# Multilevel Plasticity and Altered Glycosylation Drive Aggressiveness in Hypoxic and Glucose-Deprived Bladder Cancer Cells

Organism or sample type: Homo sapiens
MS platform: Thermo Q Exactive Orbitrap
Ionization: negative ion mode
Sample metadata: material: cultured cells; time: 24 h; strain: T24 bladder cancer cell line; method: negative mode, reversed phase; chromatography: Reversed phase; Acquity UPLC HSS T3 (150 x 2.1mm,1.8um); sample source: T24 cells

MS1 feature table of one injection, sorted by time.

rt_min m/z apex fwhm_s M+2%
2.74 168.030 1.1e5 17 -
2.74 196.944 9.3e4 112 -
2.74 187.852 8.3e4 27 -
2.74 146.024 7.1e4 21 -
2.74 189.844 6.5e4 13 -
2.74 405.866 6.4e4 9 -
2.74 290.935 6.3e4 8 -
2.76 217.108 3.4e5 5 -
2.76 259.028 2.1e5 7 -
2.76 179.035 1.7e5 10 -
2.76 235.961 1.1e5 137 -
2.76 134.874 8.9e4 97 -
2.76 161.884 7.2e4 26 -
2.78 149.024 8.5e4 18 -
2.78 403.833 7.2e4 10 -
2.80 211.098 2.4e5 10 -
2.80 186.930 6.4e4 14 -
2.80 305.919 6.3e4 17 -
2.82 137.035 8.7e4 52 -
2.82 464.824 5.6e4 14 -
2.85 206.082 2.4e5 5 -
2.85 238.958 1.3e5 152 -
2.85 178.970 1.2e5 41 -
2.85 152.986 1.1e5 188 -
2.85 175.097 1.1e5 21 -
2.85 159.982 5.6e4 10 -
2.87 261.135 4.1e5 5 -
2.87 187.876 1.0e5 29 -
2.87 96.964 9.3e4 44 -
2.87 137.909 8.5e4 60 -
2.87 100.953 7.7e4 58 -
2.87 438.858 6.6e4 7 -
2.89 200.129 4.1e5 5 -
2.89 174.948 1.1e5 14 -
2.89 270.992 9.1e4 8 -
2.89 190.943 7.7e4 80 -
2.89 454.822 7.1e4 14 -
2.91 127.076 2.4e5 10 -
2.91 371.061 1.9e5 5 -
2.91 165.055 1.5e5 7 -
2.91 296.949 1.1e5 101 -
2.91 309.869 8.3e4 14 -
2.91 129.019 8.2e4 9 -
2.91 329.846 6.7e4 10 -
2.93 168.949 3.8e5 240 -
2.93 210.962 2.6e5 169 -
2.93 151.986 1.7e5 176 -
2.93 214.862 1.1e5 31 -
2.93 201.113 9.8e4 13 -
2.93 178.985 9.7e4 22 -
2.93 219.176 8.0e4 16 -
2.93 320.903 7.3e4 33 -
2.93 174.894 6.7e4 35 -
2.93 193.911 6.5e4 9 -
2.93 187.792 6.0e4 12 -
2.95 297.135 3.6e5 9 -
2.95 178.964 1.7e5 88 -
2.95 333.112 1.7e5 5 -
2.95 171.871 7.7e4 8 -
2.95 146.948 7.6e4 64 -
2.95 258.953 6.9e4 58 -
2.95 150.993 6.7e4 57 -
2.95 189.849 5.9e4 9 -
2.98 145.086 2.7e5 12 -
2.98 178.991 1.8e5 38 -
2.98 174.968 1.4e5 85 -
2.98 214.898 1.3e5 91 -
2.98 216.885 8.5e4 48 -
2.98 372.990 6.0e4 10 -
3.00 423.179 6.2e5 5 -
3.00 322.892 7.7e4 42 -
3.00 252.904 7.2e4 16 -
3.00 168.989 6.7e4 14 -
3.00 113.988 6.4e4 18 -
3.00 438.858 6.1e4 8 -
3.02 188.949 2.5e5 304 -
3.02 170.946 1.4e5 236 -
3.02 103.039 9.7e4 39 -
3.02 121.906 7.1e4 58 -
3.02 305.911 6.5e4 20 -
3.04 174.943 1.4e5 89 -
3.04 187.846 1.2e5 91 -
3.04 306.774 9.9e4 222 -
3.04 190.913 7.9e4 57 -
3.04 150.972 7.5e4 18 -
3.04 189.843 7.3e4 39 -
3.04 146.928 7.3e4 57 -
3.04 163.040 7.2e4 18 -
3.04 218.931 6.6e4 14 -
3.04 139.978 6.5e4 13 -
3.06 278.903 2.8e5 175 -
3.06 122.987 1.8e5 205 -
3.06 140.953 1.8e5 231 -
3.06 87.924 1.6e5 291 -
3.06 303.018 1.1e5 14 -
3.06 248.913 8.0e4 14 -
3.06 138.860 7.0e4 31 -
3.06 118.004 6.5e4 7 -
3.09 280.942 3.2e5 197 -
3.09 123.946 2.8e5 268 -
